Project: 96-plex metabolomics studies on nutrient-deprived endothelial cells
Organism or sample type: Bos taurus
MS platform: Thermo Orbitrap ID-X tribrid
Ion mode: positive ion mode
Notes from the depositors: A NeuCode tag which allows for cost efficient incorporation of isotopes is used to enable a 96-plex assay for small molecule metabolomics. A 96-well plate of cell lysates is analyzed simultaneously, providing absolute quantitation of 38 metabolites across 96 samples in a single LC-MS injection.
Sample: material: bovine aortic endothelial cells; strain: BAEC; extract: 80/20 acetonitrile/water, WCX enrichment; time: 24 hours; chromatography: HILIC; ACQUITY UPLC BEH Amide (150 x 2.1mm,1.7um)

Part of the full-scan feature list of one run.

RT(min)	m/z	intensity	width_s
8.75	216.222	2.2e6	21
8.79	209.204	2.9e6	10
8.79	208.208	1.7e6	8
8.79	213.241	1.5e6	14
8.79	215.260	1.3e6	11
8.89	214.245	4.0e6	3
8.89	209.214	2.0e6	17
8.91	208.208	1.9e6	14
8.91	298.273	1.5e6	13
8.91	301.292	1.2e6	11
8.93	215.251	2.7e7	3
8.93	301.290	2.0e6	11
8.93	300.285	1.7e6	10
8.93	297.268	1.5e6	4
8.93	300.283	1.4e6	8
8.95	211.230	4.4e6	3
8.95	298.271	1.6e6	10
8.96	209.224	3.8e6	4
8.96	297.265	1.4e6	11
8.98	215.251	1.5e8	3
8.98	214.245	1.4e8	4
8.98	209.205	3.3e6	7
8.98	211.239	1.8e6	7
8.98	208.220	1.2e6	4
8.98	209.218	1.2e6	8
9.00	213.239	1.0e7	6
9.00	216.267	2.9e6	6
9.00	211.236	2.6e6	7
9.00	213.258	1.5e6	7
9.00	300.286	1.2e6	6
9.01	214.245	1.4e8	3
9.01	213.248	2.3e6	6
9.01	211.245	1.4e6	7
9.01	213.255	1.3e6	7
9.03	215.261	2.9e6	6
9.03	215.262	1.2e6	8
9.05	216.255	8.4e6	7
9.05	216.258	1.2e6	7
9.12	209.228	4.1e6	4
9.14	297.269	3.0e6	4
9.17	297.268	3.0e6	9
9.19	210.234	6.0e6	6
9.26	208.229	1.6e7	10
9.26	209.238	7.2e6	8
9.26	208.231	6.7e6	10
9.26	209.232	2.0e6	7
9.26	207.225	1.9e6	10
9.26	207.222	1.9e6	9
9.28	208.216	1.7e7	7
9.28	209.225	7.8e6	6
9.28	211.250	6.4e6	11
9.28	208.214	3.4e6	10
9.28	212.256	1.8e6	10
9.28	210.241	1.5e6	6
9.29	212.247	1.2e7	9
9.29	207.210	6.1e6	5
9.29	210.229	5.0e6	10
9.29	213.263	2.0e6	10
9.31	213.250	3.4e6	11
9.31	212.244	3.0e6	8
9.33	209.227	6.5e6	14
9.33	211.236	6.1e6	8
9.33	209.238	4.7e6	4
9.33	209.220	3.6e6	7
9.33	213.247	1.2e6	11
9.34	210.231	3.2e6	11
9.36	207.210	4.4e6	5
9.38	212.247	8.1e6	4
9.38	209.211	1.7e6	9
9.41	208.217	5.5e6	5
9.43	211.238	1.4e6	8
9.54	216.272	1.4e6	4
9.57	216.272	2.3e6	6
9.57	214.259	1.4e6	6
9.57	208.192	1.3e6	4
9.59	215.266	2.6e6	8
9.59	217.278	1.6e6	8
9.64	209.196	1.5e6	10
9.67	209.198	2.9e6	10
9.67	216.272	1.2e6	5
9.67	208.216	1.2e6	10
9.69	208.193	5.7e6	6
9.74	209.198	5.7e6	4
9.78	208.193	1.1e7	4
9.78	210.205	1.3e6	8
9.83	208.192	8.9e6	9
10.07	242.284	5.3e6	7
10.19	243.237	1.4e6	14
10.47	302.280	1.2e6	16
10.51	210.205	8.1e6	9
10.58	238.243	3.4e6	9
10.58	239.247	3.1e6	9
10.58	235.227	1.6e6	9
10.60	243.271	5.9e6	16
10.61	215.223	5.6e6	25
10.63	241.259	7.7e6	14
10.63	239.252	2.8e6	9
10.63	239.249	1.3e6	11
10.66	243.272	6.4e6	6
10.66	240.256	2.1e6	11
